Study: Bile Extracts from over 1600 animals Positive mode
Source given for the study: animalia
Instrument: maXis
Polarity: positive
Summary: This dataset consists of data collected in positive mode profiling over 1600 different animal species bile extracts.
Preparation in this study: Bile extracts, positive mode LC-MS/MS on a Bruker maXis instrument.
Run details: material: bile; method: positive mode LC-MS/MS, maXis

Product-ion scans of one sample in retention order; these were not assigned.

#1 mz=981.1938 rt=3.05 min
DOMINANT (>40%): 360.170
INTERMEDIATE (10-40%): 316.180 361.171
MINOR (<10%): 317.181 362.181

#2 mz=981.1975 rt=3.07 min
DOMINANT (>40%): 360.170
INTERMEDIATE (10-40%): 316.180 361.175
MINOR (<10%): 317.176 362.182

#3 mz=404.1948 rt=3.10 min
DOMINANT (>40%): 360.210 299.140
INTERMEDIATE (10-40%): 404.200 361.205 300.147 299.074
MINOR (<10%): 301.147 209.022 360.096 286.101

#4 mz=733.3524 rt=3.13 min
DOMINANT (>40%): 374.186
INTERMEDIATE (10-40%): 330.198 375.186 360.173 376.168
MINOR (<10%): 374.111 331.194 376.099 359.166 361.172

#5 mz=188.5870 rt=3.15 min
DOMINANT (>40%): 173.067 172.073 143.061

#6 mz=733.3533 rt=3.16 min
DOMINANT (>40%): 374.186 330.196
INTERMEDIATE (10-40%): 376.169 375.190 360.170
MINOR (<10%): 348.136 375.150 360.135 359.168 331.212

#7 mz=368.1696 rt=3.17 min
DOMINANT (>40%): 316.181 360.171 330.196
INTERMEDIATE (10-40%): 245.112 361.172 331.199 317.185 348.140 302.163
MINOR (<10%): 359.162

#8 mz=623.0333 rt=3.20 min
DOMINANT (>40%): 540.005 623.033
INTERMEDIATE (10-40%): 558.014 477.988 393.971 475.994 455.986 415.975 413.979 331.954

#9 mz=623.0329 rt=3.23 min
DOMINANT (>40%): 540.008 623.032
INTERMEDIATE (10-40%): 477.991 558.018 475.994 393.971 455.987 415.974 413.978 541.010

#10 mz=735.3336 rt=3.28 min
DOMINANT (>40%): 360.171 376.165
INTERMEDIATE (10-40%): 377.170 348.127 330.165 359.145 361.178 374.172 360.099
MINOR (<10%): 359.172

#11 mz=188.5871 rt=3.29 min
DOMINANT (>40%): 173.077
INTERMEDIATE (10-40%): 134.020 173.048 180.077 174.062 162.068 165.028 95.028 150.953 147.061

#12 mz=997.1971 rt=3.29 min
DOMINANT (>40%): 376.164
INTERMEDIATE (10-40%): 377.164 359.157
MINOR (<10%): 315.177 330.167 331.166 332.176 378.144 378.175 314.157

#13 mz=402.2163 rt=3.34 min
DOMINANT (>40%): 360.169
INTERMEDIATE (10-40%): 316.182 361.174 245.108 402.217 299.142
MINOR (<10%): 342.160 300.147 286.099 289.092

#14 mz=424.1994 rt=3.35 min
DOMINANT (>40%): 382.154
INTERMEDIATE (10-40%): 424.198 383.152
MINOR (<10%): 382.068 265.103 273.084 300.117 384.155 421.188 262.121

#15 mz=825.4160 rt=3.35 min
DOMINANT (>40%): 424.200
INTERMEDIATE (10-40%): 425.199 382.159
MINOR (<10%): 382.102 426.206 383.148 424.036 514.895

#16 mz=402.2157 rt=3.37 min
DOMINANT (>40%): 360.170
INTERMEDIATE (10-40%): 299.138 245.104 402.220 316.175 300.146 361.180 342.166
MINOR (<10%): 361.152 342.126

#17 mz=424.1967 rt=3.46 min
DOMINANT (>40%): 382.151
INTERMEDIATE (10-40%): 424.201 383.155
MINOR (<10%): 384.157 338.150 361.024 381.971 388.306 115.089 164.196

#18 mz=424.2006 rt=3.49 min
DOMINANT (>40%): 382.151
INTERMEDIATE (10-40%): 424.198 383.151
MINOR (<10%): 384.160

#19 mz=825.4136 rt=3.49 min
DOMINANT (>40%): 424.198
INTERMEDIATE (10-40%): 425.203 382.153
MINOR (<10%): 383.155 426.204 425.131

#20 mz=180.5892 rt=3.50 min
DOMINANT (>40%): 163.065 136.062
INTERMEDIATE (10-40%): 148.056 164.073 174.054 175.041 95.053 113.029 134.061 146.029

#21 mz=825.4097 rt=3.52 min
DOMINANT (>40%): 424.203
INTERMEDIATE (10-40%): 425.208 382.156
MINOR (<10%): 426.204 424.101 576.271 570.202 383.163 423.197 424.054

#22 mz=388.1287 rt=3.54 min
DOMINANT (>40%): 388.129 330.088
INTERMEDIATE (10-40%): 370.119 348.101 331.089
MINOR (<10%): 360.128 196.079 197.085 327.075 371.115

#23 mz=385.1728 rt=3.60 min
DOMINANT (>40%): 204.102
INTERMEDIATE (10-40%): 115.083 267.137 116.072 234.110 107.047 147.998 205.103
MINOR (<10%): 181.053 327.071

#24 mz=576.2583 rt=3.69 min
DOMINANT (>40%): 576.259
MINOR (<10%): 522.225 574.208 570.256 460.216 159.118 463.262 568.215 478.265 504.219

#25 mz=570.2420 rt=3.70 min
DOMINANT (>40%): 570.242 491.336 473.323
INTERMEDIATE (10-40%): 492.329 552.240 455.312 534.230 248.101 251.182 456.308

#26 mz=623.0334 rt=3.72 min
DOMINANT (>40%): 623.032 540.008 477.989
INTERMEDIATE (10-40%): 558.015 475.990 393.969 455.984 413.978 415.972 541.010

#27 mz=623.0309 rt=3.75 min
DOMINANT (>40%): 540.006 623.031
INTERMEDIATE (10-40%): 477.988 558.016 393.969 455.988 475.993 413.976 415.972 541.012

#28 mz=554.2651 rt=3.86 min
DOMINANT (>40%): 148.004 429.263
INTERMEDIATE (10-40%): 411.250 536.263 518.258 393.235 500.247 482.227 500.200 519.259

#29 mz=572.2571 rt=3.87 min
DOMINANT (>40%): 570.238
INTERMEDIATE (10-40%): 552.230 572.249 570.171
MINOR (<10%): 553.235 250.114 184.079 317.227 552.181 502.294

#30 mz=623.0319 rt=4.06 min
DOMINANT (>40%): 623.032 540.005 477.991
INTERMEDIATE (10-40%): 558.017 393.970 475.994 455.986 413.976 415.971 541.008
